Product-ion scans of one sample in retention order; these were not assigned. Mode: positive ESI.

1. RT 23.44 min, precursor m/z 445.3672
#1 73.0130,"223"
#2 91.0340,"211"
#3 99.0691,"999"
#4 139.1261,"226"
#5 148.9691,"283"
#6 203.1610,"581"
#7 204.1260,"545"
#8 205.1160,"229"
#9 360.0651,"834"
#10 428.4431,"525"

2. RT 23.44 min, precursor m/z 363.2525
#1 56.9651,"364"
#2 84.9801,"33"
#3 89.0520,"34"
#4 94.9960,"58"
#5 123.0400,"61"
#6 149.0970,"999"
#7 195.0401,"33"
#8 202.0510,"77"
#9 250.9370,"387"
#10 307.1020,"270"

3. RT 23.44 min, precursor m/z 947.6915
#1 118.1171,"999"
#2 183.9940,"199"
#3 236.2470,"125"
#4 316.8490,"81"
#5 334.3151,"93"
#6 405.7830,"90"
#7 570.7671,"126"
#8 641.5350,"83"
#9 781.6310,"157"
#10 820.3870,"116"

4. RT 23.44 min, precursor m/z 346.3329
#1 54.9950,"574"
#2 57.0290,"898"
#3 71.0300,"579"
#4 81.1110,"472"
#5 83.0441,"754"
#6 95.1080,"915"
#7 99.0770,"999"
#8 101.9670,"619"
#9 120.9960,"563"
#10 135.0991,"455"

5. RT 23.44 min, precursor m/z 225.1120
#1 54.9240,"784"
#2 56.9510,"55"
#3 69.0200,"38"
#4 78.9820,"91"
#5 81.0311,"291"
#6 95.0721,"48"
#7 104.9940,"304"
#8 123.0701,"24"
#9 146.9740,"41"
#10 225.1131,"999"

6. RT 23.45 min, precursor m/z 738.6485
#1 184.0560,"999"
#2 185.1200,"147"
#3 598.5160,"81"
#4 680.4870,"47"

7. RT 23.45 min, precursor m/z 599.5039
#1 67.0211,"493"
#2 81.0611,"999"
#3 83.1070,"309"
#4 93.0581,"443"
#5 97.0970,"338"
#6 107.0620,"289"
#7 109.1350,"481"
#8 123.0601,"344"
#9 135.1190,"295"
#10 313.2730,"320"

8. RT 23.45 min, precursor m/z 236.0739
#1 55.9370,"158"
#2 56.9251,"398"
#3 58.0521,"222"
#4 95.0370,"522"
#5 104.0980,"209"
#6 105.0861,"152"
#7 140.9120,"539"
#8 179.1140,"168"
#9 180.1100,"408"
#10 219.0271,"999"

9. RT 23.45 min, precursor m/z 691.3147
#1 86.0801,"37"
#2 97.1020,"21"
#3 109.0900,"24"
#4 184.0750,"999"
#5 185.0491,"308"
#6 186.0650,"115"
#7 267.1690,"21"
#8 408.0461,"219"
#9 674.4080,"90"

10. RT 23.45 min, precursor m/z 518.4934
#1 83.0740,"24"
#2 104.0360,"161"
#3 159.0110,"999"
#4 184.0441,"153"
#5 262.2200,"44"
#6 265.2300,"76"
#7 280.1890,"24"
#8 381.3061,"976"
#9 459.1630,"75"
#10 500.3840,"67"

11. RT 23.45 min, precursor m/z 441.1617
#1 69.0681,"69"
#2 95.0680,"67"
#3 98.9891,"999"
#4 153.0150,"61"
#5 159.0070,"182"
#6 181.0590,"124"
#7 352.1270,"395"
#8 356.7640,"77"
#9 381.2820,"227"
#10 385.3330,"87"

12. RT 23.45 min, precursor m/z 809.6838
#1 86.1230,"51"
#2 124.9550,"27"
#3 184.0950,"999"
#4 185.0280,"349"
#5 186.0121,"218"
#6 187.0580,"25"

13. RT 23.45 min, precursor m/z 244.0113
#1 55.0300,"775"
#2 73.0591,"266"
#3 83.0751,"999"
#4 111.9361,"81"
#5 142.0200,"39"
#6 157.9580,"44"
#7 159.9560,"259"
#8 187.9890,"41"
#9 198.0980,"43"
#10 215.9921,"109"

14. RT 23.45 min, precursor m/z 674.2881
#1 67.0400,"41"
#2 71.0751,"74"
#3 80.9710,"82"
#4 83.0550,"44"
#5 85.1151,"59"
#6 95.0181,"122"
#7 97.0900,"61"
#8 108.9710,"77"
#9 184.0520,"116"
#10 408.0450,"999"

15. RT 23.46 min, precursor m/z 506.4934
#1 86.0971,"443"
#2 88.0290,"584"
#3 184.1930,"445"
#4 284.7261,"394"
#5 406.2090,"493"
#6 433.0380,"447"
#7 446.3071,"368"
#8 450.0720,"609"
#9 450.4290,"999"
#10 488.4671,"988"

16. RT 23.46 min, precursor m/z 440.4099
#1 84.9880,"141"
#2 89.0100,"92"
#3 109.1461,"103"
#4 184.0840,"79"
#5 283.1060,"154"
#6 300.3660,"150"
#7 340.2671,"999"
#8 384.2541,"93"
#9 422.3981,"70"
#10 423.3830,"69"

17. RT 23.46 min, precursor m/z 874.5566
#1 87.0630,"33"
#2 104.1180,"182"
#3 184.0401,"307"
#4 262.2050,"172"
#5 286.9960,"999"
#6 304.8210,"38"
#7 464.3350,"423"
#8 532.4990,"33"
#9 576.2290,"74"
#10 874.5601,"537"

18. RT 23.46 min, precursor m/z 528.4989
#1 85.0741,"90"
#2 89.0590,"46"
#3 102.1200,"999"
#4 104.1110,"390"
#5 133.1150,"48"
#6 184.0520,"396"
#7 469.3011,"44"
#8 472.2650,"70"
#9 472.6830,"61"
#10 510.5610,"94"

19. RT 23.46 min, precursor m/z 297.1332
#1 54.9980,"453"
#2 56.9901,"877"
#3 68.9871,"286"
#4 72.9570,"289"
#5 81.1001,"361"
#6 83.1190,"219"
#7 95.0680,"227"
#8 97.0271,"258"
#9 225.1360,"459"
#10 227.0800,"999"

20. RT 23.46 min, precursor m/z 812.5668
#1 80.9960,"26"
#2 97.1181,"26"
#3 154.9371,"90"
#4 184.0141,"999"
#5 185.0360,"82"
#6 299.2780,"245"
#7 316.9930,"27"
#8 416.2231,"38"
#9 434.2971,"66"
#10 629.4711,"28"

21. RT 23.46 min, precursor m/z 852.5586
#1 86.0791,"43"
#2 184.0150,"379"
#3 185.0330,"58"
#4 283.0060,"999"
#5 569.5370,"239"
#6 571.5331,"53"
#7 572.5890,"71"
#8 574.7550,"83"
#9 591.5950,"64"
#10 668.6580,"95"

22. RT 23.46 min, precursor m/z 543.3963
#1 109.1190,"24"
#2 319.0830,"27"
#3 337.3080,"28"
#4 375.3820,"65"
#5 431.2940,"674"
#6 441.2841,"25"
#7 484.1300,"20"
#8 486.9580,"26"
#9 487.4140,"999"
#10 525.4200,"43"

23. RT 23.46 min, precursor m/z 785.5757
#1 184.0681,"999"
#2 185.0440,"392"
#3 186.0741,"270"
#4 187.1120,"34"

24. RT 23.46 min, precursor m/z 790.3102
#1 86.0110,"145"
#2 146.9330,"213"
#3 184.0511,"682"
#4 490.0610,"524"
#5 491.0081,"385"
#6 534.0350,"138"
#7 535.1050,"184"
#8 608.4830,"999"
#9 732.5360,"299"
#10 773.3391,"308"

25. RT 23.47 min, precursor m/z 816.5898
#1 86.1060,"54"
#2 125.0280,"25"
#3 146.9720,"36"
#4 184.0611,"999"
#5 185.0421,"106"
#6 633.5450,"21"
#7 634.5170,"134"
#8 758.4830,"45"

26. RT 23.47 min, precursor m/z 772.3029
#1 69.0561,"125"
#2 70.9261,"53"
#3 74.0380,"72"
#4 83.0430,"147"
#5 97.1360,"155"
#6 184.0090,"436"
#7 294.3010,"160"
#8 490.0840,"999"
#9 534.0790,"379"
#10 728.3350,"79"

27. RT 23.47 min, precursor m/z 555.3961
#1 387.1480,"74"
#2 387.4691,"34"
#3 443.3110,"928"
#4 499.3260,"999"

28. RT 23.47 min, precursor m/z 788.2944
#1 81.0471,"219"
#2 95.1190,"263"
#3 109.0760,"189"
#4 184.1190,"845"
#5 267.2820,"220"
#6 292.2920,"451"
#7 293.2791,"999"
#8 310.2420,"287"
#9 311.2860,"592"
#10 490.0070,"230"

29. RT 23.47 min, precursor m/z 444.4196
#1 56.9981,"63"
#2 71.0471,"114"
#3 121.1131,"57"
#4 139.1270,"139"
#5 149.1210,"22"
#6 185.0990,"283"
#7 203.0811,"999"
#8 203.9460,"21"
#9 315.2191,"29"

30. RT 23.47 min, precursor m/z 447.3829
#1 56.9381,"269"
#2 73.0270,"156"
#3 83.0400,"119"
#4 99.0110,"267"
#5 149.0930,"999"
#6 165.0300,"410"
#7 167.0590,"200"
#8 181.0660,"119"
#9 361.0380,"490"
#10 429.3311,"371"

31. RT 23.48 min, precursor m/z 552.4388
#1 221.0831,"737"
#2 223.0530,"497"
#3 225.1120,"589"
#4 227.0950,"393"
#5 239.1040,"999"
#6 240.0790,"501"
#7 240.9921,"722"
#8 299.0200,"428"
#9 300.9651,"472"
#10 371.2310,"440"

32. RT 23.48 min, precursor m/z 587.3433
#1 109.0210,"146"
#2 142.0291,"290"
#3 154.9951,"868"
#4 272.2780,"220"
#5 316.8170,"160"
#6 346.0540,"130"
#7 425.3230,"297"
#8 427.2300,"234"
#9 428.2730,"999"
#10 570.4561,"187"

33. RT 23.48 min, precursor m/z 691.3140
#1 81.1140,"28"
#2 86.1000,"40"
#3 183.9940,"999"
#4 184.9850,"280"
#5 185.9790,"204"
#6 407.8370,"84"
#7 408.2870,"105"
#8 408.9510,"93"
#9 632.1730,"35"
#10 675.2930,"127"

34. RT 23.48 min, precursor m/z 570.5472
#1 81.0821,"47"
#2 95.1260,"62"
#3 109.0900,"45"
#4 123.0851,"118"
#5 184.0390,"56"
#6 311.2480,"101"
#7 368.4270,"789"
#8 394.4050,"39"
#9 512.3491,"73"
#10 568.5240,"999"

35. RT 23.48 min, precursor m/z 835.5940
#1 86.0140,"68"
#2 124.9471,"38"
#3 184.0560,"999"
#4 185.0930,"294"
#5 186.0210,"150"
#6 187.0411,"21"
#7 575.5140,"121"

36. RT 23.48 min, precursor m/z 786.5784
#1 86.1151,"55"
#2 184.0780,"999"
#3 185.0591,"203"
#4 186.0970,"172"
#5 187.1160,"46"
#6 603.5020,"24"
#7 645.5231,"27"
#8 727.4611,"40"

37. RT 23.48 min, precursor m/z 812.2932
#1 81.0500,"43"
#2 86.0860,"78"
#3 95.0861,"40"
#4 155.0010,"81"
#5 184.1110,"999"
#6 185.0811,"117"
#7 299.2531,"216"
#8 306.0110,"43"
#9 434.4650,"37"
#10 753.5361,"139"

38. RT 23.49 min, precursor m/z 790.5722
#1 83.0891,"133"
#2 97.1031,"125"
#3 184.0500,"549"
#4 268.3051,"238"
#5 294.3670,"194"
#6 490.0290,"999"
#7 534.0630,"390"
#8 607.5560,"418"
#9 731.5391,"131"
#10 772.4130,"300"

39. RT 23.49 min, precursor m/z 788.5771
#1 109.1291,"183"
#2 123.1360,"104"
#3 152.0760,"89"
#4 166.0970,"84"
#5 184.0650,"707"
#6 266.3061,"129"
#7 267.2591,"122"
#8 292.2891,"999"
#9 310.2921,"539"
#10 490.0261,"279"

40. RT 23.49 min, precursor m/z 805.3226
#1 86.1090,"151"
#2 146.9810,"348"
#3 184.1411,"404"
#4 184.9790,"58"
#5 292.2910,"65"
#6 600.5701,"254"
#7 621.5941,"145"
#8 622.1630,"47"
#9 622.5620,"999"
#10 746.5250,"450"

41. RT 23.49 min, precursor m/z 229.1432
#1 54.9260,"56"
#2 68.9790,"152"
#3 83.0910,"29"
#4 88.1020,"70"
#5 95.0501,"23"
#6 100.0800,"999"
#7 107.9950,"47"
#8 114.0051,"101"
#9 115.0360,"75"
#10 151.0000,"30"

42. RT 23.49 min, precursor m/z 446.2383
#1 73.0130,"270"
#2 90.9950,"186"
#3 99.0281,"999"
#4 149.0580,"172"
#5 203.1120,"273"
#6 204.0661,"270"
#7 342.0300,"136"
#8 359.0350,"311"
#9 359.9940,"830"
#10 428.3030,"252"

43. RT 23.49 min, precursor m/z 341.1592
#1 54.9631,"123"
#2 56.9450,"78"
#3 70.9820,"45"
#4 73.0530,"639"
#5 80.9800,"87"
#6 83.0410,"40"
#7 91.0340,"582"
#8 95.0210,"60"
#9 99.0340,"999"
#10 324.9861,"273"

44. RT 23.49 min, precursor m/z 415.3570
#1 111.0960,"36"
#2 119.0780,"999"
#3 120.1230,"560"
#4 151.0280,"230"
#5 152.0130,"117"
#6 177.0150,"58"
#7 191.1121,"41"
#8 192.1710,"59"
#9 205.0800,"37"
#10 346.0880,"41"

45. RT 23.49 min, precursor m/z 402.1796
#1 99.0380,"999"
#2 100.0620,"350"
#3 171.1590,"259"
#4 221.0670,"184"
#5 222.0341,"225"
#6 225.0381,"336"
#7 226.0650,"385"
#8 239.0800,"256"
#9 240.0070,"254"
#10 296.1250,"421"

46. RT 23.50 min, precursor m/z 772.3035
#1 69.0371,"156"
#2 97.0561,"215"
#3 184.0461,"457"
#4 269.2331,"327"
#5 295.2020,"107"
#6 490.0400,"999"
#7 490.9060,"295"
#8 491.2921,"335"
#9 533.9530,"291"
#10 534.9901,"249"

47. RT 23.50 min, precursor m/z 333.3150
#1 56.9481,"999"
#2 71.0610,"485"
#3 81.0500,"710"
#4 95.0301,"867"
#5 109.0890,"686"
#6 123.0880,"432"
#7 151.0100,"407"
#8 197.0240,"873"
#9 291.0360,"379"
#10 315.2980,"724"

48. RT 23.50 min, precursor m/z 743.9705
#1 184.0640,"433"
#2 426.8681,"301"
#3 453.9101,"642"
#4 495.6030,"361"
#5 496.0610,"410"
#6 510.8150,"507"
#7 537.9870,"999"
#8 619.5211,"260"
#9 619.8571,"286"
#10 620.1921,"230"

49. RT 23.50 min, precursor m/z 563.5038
#1 69.0470,"531"
#2 71.0641,"469"
#3 81.0311,"473"
#4 83.0701,"519"
#5 85.0370,"412"
#6 95.0171,"999"
#7 97.1230,"673"
#8 109.1420,"640"
#9 123.1000,"393"
#10 135.0900,"380"

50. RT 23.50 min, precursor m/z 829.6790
#1 146.9431,"192"
#2 184.1071,"619"
#3 185.0860,"28"
#4 569.6151,"337"
#5 624.5530,"99"
#6 645.4930,"115"
#7 646.5400,"999"
#8 647.1370,"35"
#9 769.5710,"22"
#10 770.5341,"275"

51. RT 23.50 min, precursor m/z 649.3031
#1 81.0030,"20"
#2 184.1080,"25"
#3 286.2680,"245"
#4 632.2850,"999"

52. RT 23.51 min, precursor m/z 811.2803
#1 86.0750,"70"
#2 184.0750,"999"
#3 185.0460,"151"
#4 186.0781,"40"
#5 305.8900,"42"
#6 628.4520,"57"
#7 628.8320,"29"
#8 752.5720,"29"

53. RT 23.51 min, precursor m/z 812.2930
#1 86.0650,"75"
#2 124.9411,"27"
#3 184.0611,"999"
#4 185.0380,"134"
#5 299.2561,"34"
#6 300.2990,"32"
#7 368.2081,"33"
#8 502.5670,"35"
#9 630.4941,"64"
#10 754.4741,"95"

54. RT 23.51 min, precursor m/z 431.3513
#1 69.0560,"50"
#2 81.0891,"41"
#3 119.0250,"999"
#4 129.0960,"41"
#5 135.0450,"363"
#6 164.9810,"56"
#7 166.1170,"44"
#8 166.9821,"211"
#9 168.0280,"97"
#10 281.1160,"51"

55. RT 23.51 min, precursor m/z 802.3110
#1 146.9230,"180"
#2 184.0590,"425"
#3 241.2130,"69"
#4 598.2550,"48"
#5 598.6091,"68"
#6 619.5010,"86"
#7 620.5360,"999"
#8 743.4440,"41"
#9 744.5240,"323"
#10 745.3410,"86"

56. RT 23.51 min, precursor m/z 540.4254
#1 102.1351,"29"
#2 123.1450,"179"
#3 133.1150,"44"
#4 282.9301,"31"
#5 283.3330,"111"
#6 300.2120,"40"
#7 300.9480,"30"
#8 340.2960,"999"
#9 366.3321,"36"
#10 484.3800,"35"

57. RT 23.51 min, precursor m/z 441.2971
#1 95.0560,"92"
#2 99.0370,"999"
#3 109.1190,"92"
#4 158.9760,"196"
#5 181.0930,"158"
#6 265.2350,"193"
#7 315.2150,"121"
#8 341.3300,"113"
#9 352.1610,"295"
#10 381.3391,"211"

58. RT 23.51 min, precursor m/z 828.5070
#1 146.9621,"192"
#2 184.0891,"181"
#3 623.5300,"89"
#4 645.5630,"999"
#5 769.5961,"309"

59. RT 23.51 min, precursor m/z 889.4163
#1 85.0411,"85"
#2 86.0970,"139"
#3 100.0850,"107"
#4 146.9430,"288"
#5 184.1710,"81"
#6 268.2331,"92"
#7 599.5330,"118"
#8 621.5551,"912"
#9 745.5861,"663"
#10 804.6130,"999"

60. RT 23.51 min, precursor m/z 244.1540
#1 54.9361,"774"
#2 72.9781,"231"
#3 83.1080,"999"
#4 84.9860,"57"
#5 111.9601,"122"
#6 157.9001,"56"
#7 160.0571,"319"
#8 162.0050,"51"
#9 188.0530,"68"
#10 216.0370,"140"

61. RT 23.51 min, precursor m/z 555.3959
#1 71.0750,"65"
#2 89.0360,"70"
#3 96.9851,"62"
#4 311.3231,"85"
#5 314.2870,"64"
#6 388.3350,"91"
#7 443.3160,"363"
#8 444.2980,"806"
#9 499.3900,"98"
#10 500.3751,"999"

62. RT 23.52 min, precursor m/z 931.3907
#1 86.0870,"252"
#2 88.0511,"399"
#3 142.0821,"999"
#4 286.7931,"439"
#5 287.1330,"311"
#6 443.2220,"230"
#7 573.1800,"330"
#8 646.9581,"238"
#9 772.1520,"642"
#10 772.5891,"247"

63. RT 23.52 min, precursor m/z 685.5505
#1 184.0771,"540"
#2 272.3111,"52"
#3 355.0930,"60"
#4 356.1611,"59"
#5 358.8700,"114"
#6 360.0660,"82"
#7 429.0390,"54"
#8 570.5411,"999"
#9 570.9800,"56"
#10 685.5470,"173"

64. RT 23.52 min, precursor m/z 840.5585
#1 86.0880,"118"
#2 135.1330,"64"
#3 184.0540,"736"
#4 267.8960,"104"
#5 476.1530,"68"
#6 563.4860,"999"
#7 657.4400,"151"
#8 657.7630,"88"
#9 781.5281,"226"
#10 794.6180,"128"

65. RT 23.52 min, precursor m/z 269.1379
#1 54.9790,"375"
#2 56.0550,"109"
#3 56.9551,"486"
#4 71.0560,"173"
#5 85.0500,"100"
#6 88.0511,"120"
#7 98.9730,"999"
#8 100.0280,"549"
#9 158.1431,"208"
#10 227.9650,"175"

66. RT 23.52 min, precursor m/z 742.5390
#1 147.0210,"409"
#2 184.0770,"500"
#3 185.1220,"125"
#4 469.7240,"152"
#5 511.9420,"183"
#6 538.8950,"136"
#7 560.4301,"124"
#8 619.5720,"999"
#9 620.7231,"111"
#10 621.0291,"117"

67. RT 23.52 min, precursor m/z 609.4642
#1 83.0881,"20"
#2 97.1131,"37"
#3 159.0011,"215"
#4 215.0101,"999"
#5 271.1641,"187"

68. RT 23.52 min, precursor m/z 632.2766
#1 62.0020,"80"
#2 73.9200,"40"
#3 104.0891,"49"
#4 286.2770,"437"
#5 287.2680,"999"
#6 424.7620,"38"
#7 466.8560,"57"
#8 508.9790,"45"
#9 523.9391,"38"
#10 550.9420,"38"

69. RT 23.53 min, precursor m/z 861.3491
#1 74.0431,"130"
#2 81.0250,"94"
#3 95.1050,"96"
#4 109.1040,"24"
#5 123.0690,"37"
#6 184.1790,"150"
#7 289.2900,"30"
#8 292.2420,"35"
#9 601.6041,"999"
#10 788.5970,"26"

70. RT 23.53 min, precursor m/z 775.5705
#1 104.1371,"45"
#2 147.0520,"64"
#3 184.0470,"999"
#4 185.1510,"59"
#5 511.8911,"57"
#6 592.6920,"43"
#7 593.1281,"58"
#8 593.5640,"417"
#9 635.5100,"139"
#10 717.4711,"298"

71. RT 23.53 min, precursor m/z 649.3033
#1 105.0370,"30"
#2 184.0990,"247"
#3 286.3260,"109"
#4 287.2300,"182"
#5 339.3191,"37"
#6 453.7531,"20"
#7 632.7621,"39"
#8 633.3350,"999"

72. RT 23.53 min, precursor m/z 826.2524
#1 86.1110,"68"
#2 125.0211,"91"
#3 146.9170,"81"
#4 184.1030,"999"
#5 184.9691,"138"
#6 549.4880,"72"
#7 643.2310,"91"
#8 643.5800,"229"
#9 767.4091,"171"
#10 780.6161,"47"

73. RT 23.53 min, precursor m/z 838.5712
#1 81.1061,"88"
#2 86.1141,"269"
#3 94.9920,"95"
#4 147.0061,"264"
#5 184.1060,"564"
#6 305.9780,"220"
#7 633.8110,"88"
#8 655.5380,"999"
#9 778.6011,"109"
#10 779.5170,"941"

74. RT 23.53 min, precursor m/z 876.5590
#1 87.0461,"593"
#2 88.0110,"189"
#3 184.0150,"999"
#4 465.1110,"196"
#5 502.3600,"247"
#6 547.1470,"191"
#7 573.5430,"220"
#8 599.4800,"970"
#9 693.5760,"252"
#10 791.5000,"253"

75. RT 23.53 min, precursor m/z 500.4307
#1 58.9480,"60"
#2 73.9840,"999"
#3 85.9750,"82"
#4 203.1000,"71"
#5 314.2130,"70"
#6 388.1620,"107"
#7 441.2290,"70"
#8 443.2170,"100"
#9 444.3220,"464"
#10 447.3441,"60"

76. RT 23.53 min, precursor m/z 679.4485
#1 119.1400,"35"
#2 184.0760,"237"
#3 455.0670,"66"
#4 511.2801,"708"
#5 549.2900,"32"
#6 555.5430,"249"
#7 567.2841,"999"
#8 567.8491,"65"
#9 623.4210,"958"
#10 661.4540,"183"

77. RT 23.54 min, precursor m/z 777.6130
#1 184.0550,"999"
#2 184.9370,"58"
#3 300.0920,"33"
#4 512.8750,"37"
#5 516.7911,"40"
#6 594.4631,"200"
#7 636.5930,"58"
#8 718.3280,"54"
#9 718.7191,"40"
#10 760.1810,"44"

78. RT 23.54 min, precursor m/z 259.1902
#1 56.9471,"586"
#2 94.9511,"722"
#3 101.0120,"774"
#4 108.9361,"543"
#5 111.0320,"790"
#6 123.0160,"836"
#7 147.0580,"587"
#8 160.9201,"644"
#9 175.2220,"595"
#10 241.1291,"999"

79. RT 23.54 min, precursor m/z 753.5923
#1 86.0471,"27"
#2 184.0641,"999"
#3 185.0491,"200"
#4 186.0670,"42"
#5 570.4930,"109"

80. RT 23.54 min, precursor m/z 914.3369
#1 125.0480,"503"
#2 146.8561,"572"
#3 356.7251,"507"
#4 573.4800,"483"
#5 595.5601,"446"
#6 646.5670,"987"
#7 770.5261,"703"
#8 778.5480,"999"
#9 829.2860,"470"
#10 829.6850,"500"

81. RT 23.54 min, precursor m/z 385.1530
#1 91.0870,"238"
#2 149.0630,"218"
#3 223.0070,"273"
#4 224.9910,"499"
#5 225.9171,"232"
#6 227.0050,"999"
#7 297.0700,"292"
#8 299.0540,"234"
#9 301.0550,"247"
#10 331.1390,"808"

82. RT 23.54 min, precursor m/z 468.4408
#1 89.0290,"261"
#2 104.0980,"220"
#3 144.0630,"134"
#4 184.1220,"323"
#5 311.2990,"183"
#6 356.8021,"188"
#7 368.4000,"999"
#8 369.3040,"365"
#9 384.8600,"179"
#10 450.2820,"153"

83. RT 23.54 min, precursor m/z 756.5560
#1 86.9090,"999"
#2 106.0660,"31"
#3 127.1240,"43"
#4 476.3340,"25"
#5 478.3070,"36"
#6 494.3781,"69"
#7 496.3841,"80"
#8 500.3500,"39"
#9 502.3191,"33"
#10 573.5500,"65"

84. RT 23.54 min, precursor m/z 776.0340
#1 184.0240,"396"
#2 426.9840,"387"
#3 468.7440,"718"
#4 483.7090,"586"
#5 510.9170,"999"
#6 514.7960,"550"
#7 578.9120,"500"
#8 592.0550,"394"
#9 606.0430,"391"
#10 716.0090,"625"

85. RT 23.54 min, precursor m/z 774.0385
#1 184.0600,"999"
#2 314.3791,"388"
#3 354.7860,"251"
#4 382.7211,"311"
#5 424.9400,"382"
#6 466.7900,"221"
#7 508.8470,"525"
#8 512.8311,"231"
#9 540.8890,"311"
#10 714.0470,"260"

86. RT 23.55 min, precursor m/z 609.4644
#1 97.1171,"75"
#2 158.9210,"187"
#3 215.0520,"999"
#4 216.1071,"423"
#5 238.8540,"55"
#6 271.1530,"171"
#7 272.1490,"118"
#8 284.8600,"63"
#9 298.9790,"102"
#10 355.0190,"433"

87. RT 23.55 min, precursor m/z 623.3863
#1 67.0290,"76"
#2 81.0300,"116"
#3 91.0370,"79"
#4 95.0581,"144"
#5 119.1021,"63"
#6 337.2501,"206"
#7 455.2670,"201"
#8 511.3070,"999"
#9 567.3441,"718"
#10 567.8630,"69"

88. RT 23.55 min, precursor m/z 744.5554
#1 146.9070,"360"
#2 184.0560,"999"
#3 185.0560,"263"
#4 186.0780,"83"
#5 286.2421,"48"
#6 385.2530,"201"
#7 563.6160,"838"
#8 600.5820,"166"
#9 622.6140,"585"
#10 687.6021,"599"

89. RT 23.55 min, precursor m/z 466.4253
#1 81.0710,"23"
#2 95.0060,"41"
#3 97.1030,"23"
#4 102.0450,"56"
#5 109.0200,"25"
#6 144.0621,"163"
#7 145.0661,"44"
#8 312.2870,"72"
#9 368.3590,"252"
#10 369.4110,"999"

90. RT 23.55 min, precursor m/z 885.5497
#1 80.9940,"140"
#2 94.9700,"82"
#3 100.1191,"280"
#4 184.0020,"117"
#5 341.4050,"149"
#6 361.4020,"89"
#7 441.3000,"145"
#8 619.4440,"116"
#9 627.6200,"999"
#10 743.5520,"107"

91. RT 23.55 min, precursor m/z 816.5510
#1 86.0770,"98"
#2 146.9510,"34"
#3 184.0280,"999"
#4 185.0040,"103"
#5 186.0630,"42"
#6 613.6281,"33"
#7 633.4860,"30"
#8 634.5031,"68"
#9 635.4390,"281"
#10 759.5060,"133"

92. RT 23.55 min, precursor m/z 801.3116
#1 68.9381,"58"
#2 86.0591,"182"
#3 130.0041,"62"
#4 184.0630,"999"
#5 184.9931,"92"
#6 382.2680,"38"
#7 395.1320,"41"
#8 420.9180,"33"
#9 441.1140,"30"
#10 618.5381,"41"

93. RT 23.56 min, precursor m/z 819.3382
#1 86.0370,"46"
#2 184.0520,"999"
#3 185.1350,"157"
#4 185.9711,"65"
#5 357.3060,"36"
#6 358.9580,"63"
#7 537.2470,"44"
#8 635.3680,"100"
#9 636.5250,"176"
#10 760.3330,"83"

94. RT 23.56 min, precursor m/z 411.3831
#1 56.9401,"236"
#2 66.9120,"148"
#3 71.0290,"222"
#4 73.9830,"140"
#5 85.0451,"272"
#6 95.0741,"999"
#7 141.0750,"286"
#8 159.1070,"195"
#9 273.0690,"142"
#10 393.3370,"152"

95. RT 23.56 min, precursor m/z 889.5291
#1 85.0910,"78"
#2 100.0871,"61"
#3 102.1140,"363"
#4 123.1150,"45"
#5 146.9990,"260"
#6 599.5840,"120"
#7 621.5240,"999"
#8 629.4841,"100"
#9 745.5961,"508"
#10 804.6650,"782"

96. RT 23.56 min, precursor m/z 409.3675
#1 56.9730,"227"
#2 101.1290,"765"
#3 102.1131,"330"
#4 110.9721,"999"
#5 111.9321,"334"
#6 129.0910,"397"
#7 229.0560,"283"
#8 230.0510,"356"
#9 271.9751,"318"
#10 392.2470,"261"

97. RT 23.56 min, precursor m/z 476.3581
#1 149.0040,"469"
#2 167.0461,"498"
#3 221.1190,"897"
#4 225.0271,"905"
#5 238.9651,"999"
#6 281.1250,"171"
#7 295.1041,"690"
#8 299.0670,"887"
#9 369.1170,"808"
#10 381.3590,"587"

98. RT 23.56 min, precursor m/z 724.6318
#1 86.1210,"66"
#2 125.0520,"20"
#3 147.0320,"21"
#4 184.0580,"999"
#5 185.0531,"319"
#6 186.0310,"115"
#7 543.4840,"94"
#8 667.5010,"93"

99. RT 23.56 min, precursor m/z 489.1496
#1 104.9720,"715"
#2 119.1210,"248"
#3 122.9830,"433"
#4 321.0360,"332"
#5 377.1320,"999"
#6 401.0020,"301"
#7 411.2291,"438"
#8 418.9420,"395"
#9 433.3070,"847"
#10 471.2940,"256"

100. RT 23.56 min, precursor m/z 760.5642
#1 86.0571,"43"
#2 184.0880,"999"
#3 185.0401,"184"
#4 186.0571,"162"
#5 186.9410,"42"
#6 298.9990,"30"
#7 355.0610,"61"
#8 577.6090,"23"
#9 619.4860,"24"
#10 760.5700,"85"

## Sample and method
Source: Homo sapiens
Acquired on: Orbitrap Eclipse
Study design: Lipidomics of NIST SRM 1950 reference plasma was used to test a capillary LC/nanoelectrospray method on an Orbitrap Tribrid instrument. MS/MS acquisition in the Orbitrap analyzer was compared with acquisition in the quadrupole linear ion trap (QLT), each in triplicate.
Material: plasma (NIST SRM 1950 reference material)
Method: MS/MS in quadrupole linear ion trap
Title: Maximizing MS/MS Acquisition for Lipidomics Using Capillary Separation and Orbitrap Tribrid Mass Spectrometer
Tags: lipidomics, nanoLC, tribrid instrument
